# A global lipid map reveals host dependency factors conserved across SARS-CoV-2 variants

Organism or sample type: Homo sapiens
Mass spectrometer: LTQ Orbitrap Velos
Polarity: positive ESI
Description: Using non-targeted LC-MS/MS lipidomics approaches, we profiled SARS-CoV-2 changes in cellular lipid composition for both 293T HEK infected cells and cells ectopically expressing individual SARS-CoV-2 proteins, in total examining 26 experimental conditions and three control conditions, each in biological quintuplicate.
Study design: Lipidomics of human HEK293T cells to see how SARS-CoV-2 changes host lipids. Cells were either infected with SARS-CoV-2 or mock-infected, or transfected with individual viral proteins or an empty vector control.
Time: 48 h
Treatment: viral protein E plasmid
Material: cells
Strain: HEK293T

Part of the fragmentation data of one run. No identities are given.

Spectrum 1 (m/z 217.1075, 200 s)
<pre>
111.1400 : 165
129.1612 : 87
155.1477 : 999
157.9942 : 164
173.0886 : 600
175.1990 : 45
176.0208 : 29
199.1657 : 687
200.0758 : 59
</pre>

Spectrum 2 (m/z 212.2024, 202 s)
<pre>
83.0003 : 146
99.0904 : 55
113.1161 : 152
123.9810 : 325
127.1559 : 180
128.1730 : 194
136.1592 : 978
141.1234 : 999
150.1897 : 225
153.0844 : 267
170.1059 : 543
171.1080 : 329
195.2257 : 715
</pre>

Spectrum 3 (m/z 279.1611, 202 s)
<pre>
109.8917 : 328
136.0519 : 337
136.9351 : 445
149.0238 : 852
160.0399 : 398
179.9511 : 377
196.9262 : 597
199.7769 : 369
220.9706 : 999
230.8362 : 327
246.2260 : 410
</pre>

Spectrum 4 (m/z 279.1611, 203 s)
<pre>
95.1040 : 134
107.1135 : 111
133.1538 : 147
139.1073 : 132
149.1017 : 114
153.1685 : 184
173.1896 : 263
177.1965 : 413
181.1732 : 118
195.1011 : 171
205.0990 : 999
219.1537 : 136
221.0658 : 186
261.2002 : 431
</pre>

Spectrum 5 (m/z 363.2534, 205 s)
<pre>
99.0995 : 999
122.1180 : 64
149.1162 : 803
235.1943 : 104
247.2217 : 850
265.2772 : 318
281.1299 : 400
283.3489 : 41
303.0175 : 146
321.9455 : 59
327.2876 : 105
331.1719 : 89
345.3970 : 283
346.3640 : 116
</pre>

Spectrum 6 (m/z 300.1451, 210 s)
<pre>
103.0810 : 21
106.0778 : 59
137.1573 : 59
163.0981 : 92
198.1771 : 78
212.2634 : 31
218.2231 : 62
238.2875 : 81
243.2850 : 41
254.2455 : 999
258.2381 : 73
281.3279 : 162
282.3308 : 233
283.2768 : 283
</pre>

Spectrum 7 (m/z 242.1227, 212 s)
<pre>
81.0911 : 319
124.1641 : 610
130.1233 : 999
142.0220 : 561
186.2035 : 287
199.8308 : 219
207.2353 : 970
</pre>

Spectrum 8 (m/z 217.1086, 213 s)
<pre>
121.1111 : 41
129.0900 : 24
147.0597 : 12
155.1323 : 999
157.1230 : 24
158.0452 : 164
171.1247 : 60
173.1160 : 807
175.0203 : 23
199.1746 : 820
</pre>

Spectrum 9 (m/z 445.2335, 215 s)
<pre>
95.9671 : 111
216.0392 : 65
220.9766 : 67
251.2614 : 98
252.1712 : 65
341.0586 : 201
359.9673 : 83
362.9843 : 435
363.9768 : 104
387.1242 : 90
407.3405 : 86
427.2238 : 150
428.4836 : 235
429.0939 : 999
</pre>

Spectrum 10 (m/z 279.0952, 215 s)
<pre>
85.1072 : 150
87.0979 : 51
133.1311 : 299
149.1650 : 150
169.1622 : 56
177.1739 : 365
195.1401 : 999
205.1740 : 555
209.2591 : 44
217.2612 : 106
236.2786 : 86
243.1877 : 36
261.2975 : 591
262.1693 : 71
</pre>

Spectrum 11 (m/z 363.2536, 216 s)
<pre>
99.1346 : 528
145.0895 : 40
149.0660 : 447
245.1775 : 38
247.0119 : 999
258.2662 : 38
265.2292 : 182
273.3245 : 45
280.9203 : 217
302.3682 : 189
303.1879 : 144
304.1237 : 47
327.3030 : 39
345.3336 : 189
</pre>

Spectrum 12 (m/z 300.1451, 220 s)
<pre>
106.1042 : 406
122.9931 : 231
145.1330 : 186
173.2108 : 273
198.1543 : 154
225.1521 : 159
239.2093 : 163
254.2830 : 961
255.1439 : 150
265.2661 : 498
268.2805 : 544
270.1641 : 227
281.2356 : 884
283.2469 : 999
</pre>

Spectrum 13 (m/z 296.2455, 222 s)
<pre>
128.9693 : 88
172.1132 : 38
207.9323 : 13
222.1648 : 50
223.1736 : 29
229.0908 : 19
234.2581 : 17
255.0483 : 32
269.2324 : 12
278.1932 : 185
279.2891 : 999
</pre>

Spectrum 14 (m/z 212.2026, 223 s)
<pre>
137.1348 : 114
140.0845 : 906
142.0522 : 105
150.1118 : 563
152.1389 : 999
153.1152 : 244
180.0402 : 977
194.1767 : 374
</pre>

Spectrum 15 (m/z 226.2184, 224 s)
<pre>
111.1376 : 180
122.1010 : 269
136.1671 : 186
137.0583 : 25
142.1425 : 47
151.1844 : 160
155.0220 : 136
166.1945 : 154
177.8293 : 145
180.1245 : 25
184.2308 : 189
193.1964 : 154
208.2168 : 999
209.2318 : 225
</pre>

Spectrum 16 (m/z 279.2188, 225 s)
<pre>
89.0744 : 404
107.1171 : 32
129.1321 : 62
133.0335 : 308
149.0753 : 29
151.1302 : 32
177.1603 : 275
191.0986 : 26
195.0893 : 999
205.0951 : 70
217.1872 : 73
235.2006 : 124
243.2739 : 15
261.2156 : 35
</pre>

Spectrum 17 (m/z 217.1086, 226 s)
<pre>
125.1072 : 29
129.0931 : 147
147.1326 : 74
155.1972 : 999
158.0968 : 142
158.9201 : 96
176.0270 : 38
177.1803 : 103
199.2394 : 729
</pre>

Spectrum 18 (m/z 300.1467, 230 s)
<pre>
97.1086 : 122
110.0128 : 123
137.1541 : 128
170.0840 : 190
200.0175 : 85
227.1752 : 118
239.2736 : 264
241.0330 : 394
255.2741 : 193
258.2678 : 89
262.0521 : 76
265.2980 : 90
282.2976 : 651
283.2070 : 999
</pre>

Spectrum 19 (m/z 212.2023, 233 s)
<pre>
57.0362 : 185
109.0765 : 123
123.1621 : 159
126.1097 : 130
136.1665 : 557
138.0826 : 256
140.0298 : 323
143.1760 : 81
153.1960 : 205
156.1636 : 242
179.2156 : 999
194.1740 : 309
195.2520 : 680
</pre>

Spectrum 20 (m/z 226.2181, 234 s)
<pre>
123.1013 : 218
125.9985 : 187
136.0966 : 318
148.1383 : 520
150.1288 : 828
167.1520 : 711
182.0566 : 108
192.2270 : 950
208.2277 : 999
209.1641 : 395
</pre>

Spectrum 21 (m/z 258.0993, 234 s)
<pre>
100.0303 : 16
148.9858 : 18
166.1497 : 15
216.1260 : 18
243.9788 : 16
258.0967 : 999
</pre>

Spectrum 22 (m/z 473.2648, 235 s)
<pre>
233.2431 : 159
285.1454 : 282
325.3480 : 192
357.1379 : 276
373.0457 : 224
391.1407 : 436
393.4756 : 202
410.0381 : 132
413.2644 : 443
415.1848 : 323
430.9597 : 214
454.3559 : 157
455.2961 : 999
456.2585 : 177
</pre>

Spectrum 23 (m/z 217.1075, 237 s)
<pre>
89.1264 : 19
109.8660 : 39
155.1410 : 496
158.1277 : 65
158.9408 : 51
173.0629 : 999
176.0296 : 22
199.1339 : 387
200.0302 : 58
</pre>

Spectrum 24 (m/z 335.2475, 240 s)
<pre>
109.0032 : 17
112.0689 : 17
166.8436 : 18
229.8154 : 21
238.2172 : 906
274.1940 : 999
299.2682 : 42
317.7538 : 19
324.0493 : 23
335.2465 : 253
</pre>

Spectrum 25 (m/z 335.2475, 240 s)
<pre>
238.2217 : 131
238.9162 : 10
274.2128 : 999
299.2384 : 210
299.8986 : 23
317.3800 : 20
</pre>

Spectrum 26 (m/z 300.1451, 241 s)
<pre>
81.0938 : 108
83.0248 : 113
99.1350 : 165
130.1096 : 141
162.0848 : 46
168.1719 : 156
170.1839 : 81
210.0645 : 92
212.2558 : 202
214.7582 : 101
226.1657 : 85
272.1754 : 153
280.9651 : 999
283.3555 : 952
</pre>

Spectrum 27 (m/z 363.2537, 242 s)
<pre>
113.0149 : 53
149.0699 : 393
171.1915 : 55
195.0164 : 55
229.2335 : 74
235.2008 : 60
247.0388 : 999
251.2944 : 56
265.1750 : 301
277.1850 : 52
281.0998 : 69
301.1408 : 86
313.1021 : 62
346.3196 : 94
</pre>

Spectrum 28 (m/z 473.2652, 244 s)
<pre>
128.9504 : 109
185.8868 : 106
195.1931 : 75
283.1733 : 114
314.2856 : 83
354.0712 : 123
357.3962 : 490
385.2590 : 74
405.0536 : 79
410.0192 : 183
415.1197 : 763
454.7546 : 281
455.5423 : 999
456.3054 : 258
</pre>

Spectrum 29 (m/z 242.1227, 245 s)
<pre>
95.0908 : 114
124.9853 : 36
142.1201 : 239
157.0083 : 67
164.9141 : 270
182.1812 : 363
184.2271 : 44
189.1477 : 80
197.1086 : 185
206.1794 : 387
224.2302 : 492
225.2210 : 999
</pre>

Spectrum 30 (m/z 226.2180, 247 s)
<pre>
141.1250 : 165
150.1514 : 609
166.1751 : 999
170.1799 : 199
173.2037 : 472
180.1398 : 111
193.2227 : 237
194.1560 : 110
209.2462 : 452
</pre>

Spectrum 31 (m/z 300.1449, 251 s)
<pre>
140.8639 : 8
147.9721 : 9
300.1449 : 999
</pre>

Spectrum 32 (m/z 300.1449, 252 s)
<pre>
86.1102 : 73
126.1325 : 52
153.0913 : 63
169.1090 : 63
223.1569 : 36
227.2586 : 90
239.2779 : 442
240.2259 : 275
254.0180 : 210
264.0756 : 131
268.3273 : 63
281.2346 : 417
282.2556 : 999
283.2849 : 793
</pre>

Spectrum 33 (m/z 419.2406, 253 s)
<pre>
149.1515 : 999
265.2954 : 183
271.2346 : 257
275.3259 : 932
293.2734 : 384
299.3671 : 435
319.3880 : 248
327.2856 : 210
337.2171 : 357
348.4236 : 229
359.2620 : 273
361.1456 : 194
401.2234 : 530
401.9588 : 250
</pre>

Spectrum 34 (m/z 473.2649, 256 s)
<pre>
121.0072 : 134
138.1446 : 133
255.1088 : 137
269.1898 : 233
315.2546 : 141
357.2353 : 135
387.3730 : 182
391.1593 : 633
413.2039 : 317
415.3870 : 220
434.2902 : 152
437.1622 : 304
456.4024 : 999
463.7643 : 280
</pre>

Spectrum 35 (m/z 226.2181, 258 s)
<pre>
86.0499 : 999
111.1454 : 188
124.0591 : 156
129.0589 : 199
136.0826 : 119
144.9911 : 47
150.1869 : 274
152.1638 : 204
156.1295 : 642
166.0115 : 92
167.1781 : 566
208.1962 : 812
209.0878 : 143
</pre>

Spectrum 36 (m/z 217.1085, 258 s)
<pre>
85.0815 : 77
111.1106 : 192
129.1189 : 87
135.1732 : 90
155.1442 : 999
157.0766 : 28
158.0637 : 97
160.9448 : 59
173.1517 : 771
176.0522 : 35
199.1393 : 388
</pre>

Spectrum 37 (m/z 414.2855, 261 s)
<pre>
287.3531 : 61
314.2260 : 40
329.2237 : 77
353.9951 : 51
356.2065 : 63
357.2438 : 103
358.2451 : 30
368.2513 : 53
379.1618 : 35
382.3553 : 59
390.2881 : 72
396.4158 : 213
397.2990 : 999
405.7770 : 45
</pre>

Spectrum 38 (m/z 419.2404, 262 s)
<pre>
127.0945 : 999
148.9893 : 715
243.0956 : 237
275.0880 : 693
299.3365 : 508
337.0950 : 252
345.2795 : 354
359.4436 : 453
361.0299 : 511
380.0636 : 247
383.3703 : 220
401.8280 : 702
402.4322 : 508
410.6798 : 618
</pre>

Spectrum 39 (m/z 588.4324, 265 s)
<pre>
93.9031 : 61
117.0906 : 94
133.0860 : 999
157.1580 : 64
166.9360 : 59
177.1123 : 307
201.1849 : 123
221.1380 : 82
243.8351 : 72
326.0542 : 55
467.0082 : 49
500.4790 : 80
514.6094 : 58
535.8098 : 54
</pre>

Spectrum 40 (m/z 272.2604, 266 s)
<pre>
58.0744 : 133
90.0662 : 24
104.1357 : 391
166.2043 : 64
190.0775 : 94
212.1228 : 163
221.1978 : 251
237.2727 : 200
254.3063 : 999
</pre>

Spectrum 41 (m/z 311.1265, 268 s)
<pre>
100.0193 : 49
128.9536 : 88
142.9385 : 999
188.7946 : 53
193.9014 : 52
210.2261 : 52
265.0752 : 62
311.1263 : 985
</pre>

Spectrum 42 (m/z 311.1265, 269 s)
<pre>
112.1520 : 50
142.9839 : 314
149.0103 : 153
193.1993 : 130
201.0887 : 69
236.2010 : 42
237.0945 : 121
265.2726 : 99
267.2855 : 124
268.3275 : 42
276.3102 : 77
282.9644 : 124
293.2826 : 999
294.2513 : 99
</pre>

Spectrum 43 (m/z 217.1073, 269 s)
<pre>
91.0485 : 32
109.0863 : 50
127.1366 : 162
129.1623 : 159
130.1566 : 123
155.0573 : 888
158.1469 : 141
163.2144 : 38
173.0956 : 999
199.1862 : 987
200.9973 : 19
</pre>

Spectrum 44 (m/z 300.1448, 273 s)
<pre>
90.0513 : 33
111.0868 : 117
183.1966 : 36
193.2266 : 111
200.2101 : 28
229.2801 : 41
238.2777 : 965
239.2519 : 932
241.2819 : 71
243.2860 : 95
255.2478 : 65
264.8820 : 71
282.1778 : 999
283.2492 : 246
</pre>

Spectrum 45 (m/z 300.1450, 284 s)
<pre>
126.9522 : 5
162.9068 : 6
169.8053 : 6
180.0532 : 6
256.7955 : 6
300.1447 : 999
</pre>

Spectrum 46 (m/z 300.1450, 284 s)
<pre>
83.0711 : 81
91.0484 : 125
154.0412 : 84
214.2122 : 190
225.1877 : 137
238.2158 : 999
239.2625 : 392
241.1016 : 76
242.2248 : 102
255.1272 : 94
269.2752 : 187
273.2583 : 89
282.3105 : 604
283.3537 : 690
</pre>

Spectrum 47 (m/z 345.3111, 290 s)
<pre>
104.9924 : 280
119.1181 : 102
129.9840 : 43
130.8553 : 46
156.8336 : 42
202.9854 : 41
226.2187 : 48
262.9818 : 327
281.8392 : 49
284.2588 : 999
285.7128 : 46
322.8634 : 42
327.3029 : 117
345.3154 : 245
</pre>

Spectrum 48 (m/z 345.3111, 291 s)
<pre>
102.1338 : 113
199.1691 : 12
257.1760 : 20
262.9977 : 99
284.3369 : 332
285.1074 : 24
327.3848 : 999
328.3388 : 46
</pre>

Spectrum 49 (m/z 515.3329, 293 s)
<pre>
270.2353 : 245
306.9079 : 245
357.2450 : 441
358.1891 : 539
361.4173 : 252
371.3751 : 273
377.2560 : 404
445.3368 : 241
457.2044 : 371
459.4775 : 246
471.0501 : 276
479.5197 : 441
496.5061 : 999
497.4125 : 654
</pre>

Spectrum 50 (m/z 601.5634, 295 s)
<pre>
291.0392 : 97
301.2979 : 999
327.1947 : 110
372.6869 : 120
484.2394 : 121
518.9537 : 114
538.3997 : 78
541.1794 : 132
543.9058 : 78
556.8382 : 99
576.0208 : 93
583.2192 : 153
584.3177 : 395
591.0976 : 105
</pre>

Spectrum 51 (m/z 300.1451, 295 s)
<pre>
90.0555 : 11
126.1155 : 6
199.8117 : 7
200.9035 : 7
206.1796 : 6
213.1403 : 8
234.8728 : 7
248.3053 : 7
293.8713 : 6
300.1448 : 999
</pre>

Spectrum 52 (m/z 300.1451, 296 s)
<pre>
81.1110 : 100
98.9937 : 85
106.0209 : 104
243.2364 : 82
254.2094 : 254
281.1828 : 50
282.3030 : 999
283.2923 : 252
</pre>

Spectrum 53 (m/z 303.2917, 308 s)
<pre>
156.1759 : 13
220.9706 : 70
240.2326 : 158
241.2359 : 330
242.2389 : 999
303.2905 : 437
</pre>

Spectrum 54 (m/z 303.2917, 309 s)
<pre>
240.2682 : 164
241.2812 : 514
242.2700 : 999
</pre>

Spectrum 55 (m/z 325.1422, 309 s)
<pre>
95.1205 : 87
140.0378 : 36
142.9569 : 999
167.1508 : 88
207.2289 : 34
215.1303 : 50
223.2833 : 30
237.1873 : 120
279.1850 : 48
281.1820 : 34
283.2034 : 83
288.8246 : 49
291.3007 : 76
307.3789 : 273
</pre>

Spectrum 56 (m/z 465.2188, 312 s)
<pre>
223.0084 : 278
277.1797 : 281
307.2826 : 251
323.2480 : 310
325.1526 : 740
377.3714 : 251
383.0636 : 798
383.9231 : 390
397.2213 : 411
404.2571 : 630
407.2744 : 535
424.2627 : 450
447.1542 : 999
448.0895 : 431
</pre>

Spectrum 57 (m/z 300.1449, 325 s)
<pre>
101.0320 : 5
113.8617 : 6
158.9318 : 6
162.9716 : 6
189.9607 : 6
190.1574 : 6
213.2544 : 6
240.2313 : 11
265.7723 : 6
300.1447 : 999
</pre>

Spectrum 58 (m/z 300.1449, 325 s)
<pre>
97.1045 : 21
106.0873 : 94
111.1142 : 49
117.0502 : 89
183.1847 : 55
200.1944 : 222
241.2272 : 65
281.3194 : 297
283.3556 : 999
288.2845 : 76
</pre>

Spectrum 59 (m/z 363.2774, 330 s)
<pre>
104.9922 : 15
133.0857 : 18
247.9021 : 11
266.2481 : 999
266.2708 : 16
302.2245 : 436
327.3012 : 64
363.2786 : 135
</pre>

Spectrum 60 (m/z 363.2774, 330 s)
<pre>
89.1049 : 22
149.0122 : 23
177.1624 : 10
195.1978 : 46
247.1885 : 64
266.2871 : 327
299.2585 : 10
302.2992 : 999
326.7585 : 29
327.3871 : 481
345.3875 : 20
</pre>

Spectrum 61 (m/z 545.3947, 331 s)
<pre>
104.1071 : 764
123.0984 : 27
127.8819 : 35
184.0736 : 999
247.1271 : 30
261.2935 : 29
396.2177 : 31
408.8241 : 26
480.0514 : 29
511.0685 : 27
516.0545 : 27
527.3823 : 143
545.3955 : 430
</pre>

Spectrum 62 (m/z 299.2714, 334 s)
<pre>
99.1350 : 360
121.1344 : 78
143.1132 : 78
180.0482 : 76
199.1371 : 266
202.1007 : 110
215.1601 : 202
238.2817 : 603
239.2503 : 277
240.1408 : 114
253.2991 : 202
269.1345 : 107
281.3148 : 999
282.3391 : 165
</pre>

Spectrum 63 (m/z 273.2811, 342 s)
<pre>
140.1013 : 11
241.2360 : 164
242.2389 : 999
256.2545 : 181
273.2810 : 771
</pre>

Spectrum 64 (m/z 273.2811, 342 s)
<pre>
231.2751 : 13
242.2487 : 999
245.1123 : 13
</pre>

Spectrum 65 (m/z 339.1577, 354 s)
<pre>
100.1055 : 10
108.8567 : 11
138.0820 : 10
142.9386 : 860
168.0873 : 13
243.0216 : 11
293.2610 : 12
299.0119 : 12
315.1938 : 11
339.1578 : 999
</pre>

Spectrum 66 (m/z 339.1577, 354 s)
<pre>
114.0128 : 65
142.9598 : 999
151.1332 : 129
191.2187 : 66
198.1946 : 49
239.1001 : 58
247.2413 : 185
254.2835 : 63
278.8673 : 114
281.1631 : 184
282.3214 : 41
296.9430 : 43
321.3948 : 817
322.3179 : 126
</pre>

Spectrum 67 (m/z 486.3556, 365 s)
<pre>
191.1727 : 13
240.9796 : 20
329.2777 : 18
336.3664 : 25
348.2906 : 36
360.4038 : 32
399.3063 : 515
427.7333 : 36
428.4991 : 26
434.0726 : 21
468.5046 : 110
469.4543 : 999
477.4576 : 23
478.3692 : 30
</pre>

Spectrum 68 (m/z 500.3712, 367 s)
<pre>
93.0263 : 70
94.9308 : 80
102.1278 : 999
104.9397 : 85
165.9089 : 79
226.9847 : 82
227.9600 : 77
267.2476 : 88
310.8499 : 74
314.9215 : 71
324.0450 : 111
377.7654 : 78
463.7885 : 86
478.1913 : 73
</pre>

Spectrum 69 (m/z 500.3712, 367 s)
<pre>
198.2147 : 82
317.3746 : 63
343.1812 : 59
348.1626 : 76
357.3793 : 150
359.2518 : 999
391.8941 : 86
395.9353 : 108
399.3611 : 73
415.1456 : 66
441.5104 : 85
465.4221 : 118
482.3399 : 344
483.3698 : 819
</pre>

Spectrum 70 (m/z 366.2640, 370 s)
<pre>
232.2378 : 65
258.2592 : 84
279.1011 : 157
280.8899 : 71
292.2328 : 57
304.2360 : 329
305.2082 : 999
308.7474 : 97
325.0065 : 46
328.2900 : 149
330.4008 : 76
331.2635 : 75
348.3578 : 345
349.3026 : 438
</pre>

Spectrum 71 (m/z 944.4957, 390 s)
<pre>
381.8407 : 132
493.3991 : 125
563.1704 : 90
569.4865 : 171
636.5281 : 89
745.9650 : 113
777.4741 : 201
834.6022 : 168
862.3843 : 102
884.5952 : 315
886.2164 : 202
901.6168 : 182
909.1832 : 155
927.5899 : 999
</pre>

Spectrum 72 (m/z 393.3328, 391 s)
<pre>
114.0712 : 286
123.1378 : 194
149.0128 : 264
151.0353 : 159
155.0514 : 999
165.0029 : 256
193.2148 : 190
243.1551 : 162
290.2448 : 241
306.8047 : 231
319.3062 : 329
321.2024 : 140
375.4002 : 802
376.3530 : 163
</pre>

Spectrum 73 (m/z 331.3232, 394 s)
<pre>
204.9089 : 10
204.9252 : 10
210.0336 : 11
230.9153 : 12
268.2651 : 119
269.2670 : 281
270.2705 : 999
295.8847 : 11
317.7572 : 11
</pre>

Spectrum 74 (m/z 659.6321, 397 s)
<pre>
288.3507 : 129
330.3920 : 319
382.9586 : 209
460.4360 : 397
494.9966 : 221
513.4532 : 220
516.3534 : 209
575.1347 : 374
577.4261 : 365
578.3976 : 164
600.4637 : 149
601.2625 : 361
602.4899 : 152
642.5151 : 999
</pre>

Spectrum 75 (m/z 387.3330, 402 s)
<pre>
204.9820 : 27
225.1285 : 34
232.9693 : 25
271.0770 : 58
312.3036 : 100
323.3413 : 39
327.0930 : 80
328.2975 : 111
329.3611 : 999
330.1212 : 29
331.3067 : 32
343.6989 : 32
351.3285 : 24
369.3400 : 119
</pre>

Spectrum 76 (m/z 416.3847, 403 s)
<pre>
88.0550 : 602
119.1596 : 28
179.2189 : 15
244.1834 : 16
255.1781 : 14
296.2374 : 18
329.2412 : 999
331.0973 : 15
332.7135 : 16
370.4343 : 23
380.0552 : 15
398.4295 : 57
399.3709 : 151
407.7832 : 20
</pre>

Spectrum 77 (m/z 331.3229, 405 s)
<pre>
115.0866 : 20
116.0899 : 13
268.2640 : 123
269.2674 : 300
270.2704 : 999
</pre>

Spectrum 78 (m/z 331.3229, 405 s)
<pre>
115.1526 : 14
268.3162 : 221
269.3147 : 983
270.2841 : 999
270.8900 : 36
</pre>

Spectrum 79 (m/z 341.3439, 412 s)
<pre>
84.0609 : 999
85.0591 : 446
86.1032 : 17
109.0655 : 13
114.0492 : 237
115.0264 : 120
116.0618 : 19
128.0149 : 13
212.1280 : 14
227.1678 : 25
241.2509 : 26
271.3014 : 28
322.3400 : 190
323.3914 : 64
</pre>

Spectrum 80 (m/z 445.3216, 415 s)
<pre>
297.1481 : 59
304.9967 : 56
312.2137 : 64
319.2731 : 54
325.1937 : 104
341.1180 : 96
386.2870 : 56
387.3995 : 63
399.1654 : 58
413.2975 : 55
427.3388 : 324
428.4246 : 189
429.1418 : 999
436.9287 : 163
</pre>

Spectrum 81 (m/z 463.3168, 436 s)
<pre>
178.1863 : 342
187.2095 : 236
253.3155 : 253
265.0027 : 254
357.0662 : 285
383.3129 : 999
411.2622 : 329
</pre>

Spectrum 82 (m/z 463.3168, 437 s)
<pre>
151.1133 : 31
237.2787 : 35
268.2939 : 31
306.3280 : 33
339.4079 : 35
374.3875 : 36
383.3749 : 999
403.4616 : 101
405.3217 : 67
419.1165 : 56
427.3411 : 45
444.4922 : 191
445.5094 : 311
446.2855 : 344
</pre>

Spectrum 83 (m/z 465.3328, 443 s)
<pre>
171.0606 : 168
177.1965 : 159
183.1466 : 165
283.1324 : 708
377.3700 : 90
383.0602 : 79
405.3975 : 112
407.4869 : 216
422.1249 : 226
429.4632 : 231
433.4949 : 74
446.2841 : 195
447.4594 : 999
448.3730 : 341
</pre>

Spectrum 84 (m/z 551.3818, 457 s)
<pre>
104.1070 : 36
146.9820 : 999
345.3285 : 10
346.3336 : 469
368.3166 : 45
491.3001 : 16
492.1738 : 10
492.2558 : 16
492.3083 : 993
551.3823 : 214
</pre>

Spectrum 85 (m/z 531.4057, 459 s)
<pre>
104.1070 : 35
105.1106 : 14
184.0426 : 11
184.0734 : 999
185.0770 : 384
186.0778 : 250
512.3964 : 11
513.3936 : 17
531.4032 : 28
</pre>

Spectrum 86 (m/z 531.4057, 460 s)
<pre>
125.0007 : 20
184.0540 : 999
185.0500 : 332
186.0234 : 114
472.4151 : 10
511.5064 : 23
512.4639 : 657
513.4364 : 422
</pre>

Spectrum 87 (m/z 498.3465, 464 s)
<pre>
104.1329 : 102
105.0481 : 42
106.1190 : 11
184.0334 : 276
185.0507 : 114
186.0412 : 65
478.4352 : 46
479.4101 : 318
480.4207 : 999
</pre>

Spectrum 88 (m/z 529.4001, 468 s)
<pre>
104.1073 : 512
184.0455 : 11
184.0739 : 999
184.0980 : 13
258.1109 : 31
346.3341 : 31
511.3903 : 93
529.4010 : 277
</pre>

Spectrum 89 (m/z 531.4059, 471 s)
<pre>
104.1072 : 476
105.1104 : 106
167.9801 : 32
184.0737 : 999
184.0978 : 14
185.0775 : 255
185.9909 : 17
186.0779 : 73
258.1114 : 22
347.3387 : 18
470.2631 : 27
512.3934 : 141
513.3968 : 39
531.4063 : 204
</pre>

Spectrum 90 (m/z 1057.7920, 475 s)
<pre>
104.1071 : 578
125.0001 : 12
184.0737 : 810
184.0986 : 13
258.1105 : 27
346.3340 : 21
511.3896 : 151
528.3939 : 19
529.4003 : 999
529.5216 : 11
530.4039 : 17
543.4150 : 11
</pre>

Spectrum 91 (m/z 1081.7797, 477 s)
<pre>
104.1070 : 999
105.1104 : 220
492.3078 : 695
493.3110 : 868
494.3127 : 457
551.3809 : 189
552.3855 : 331
553.3874 : 252
574.1138 : 44
767.2507 : 31
900.7466 : 30
916.3918 : 29
1051.8501 : 39
1074.8149 : 30
</pre>
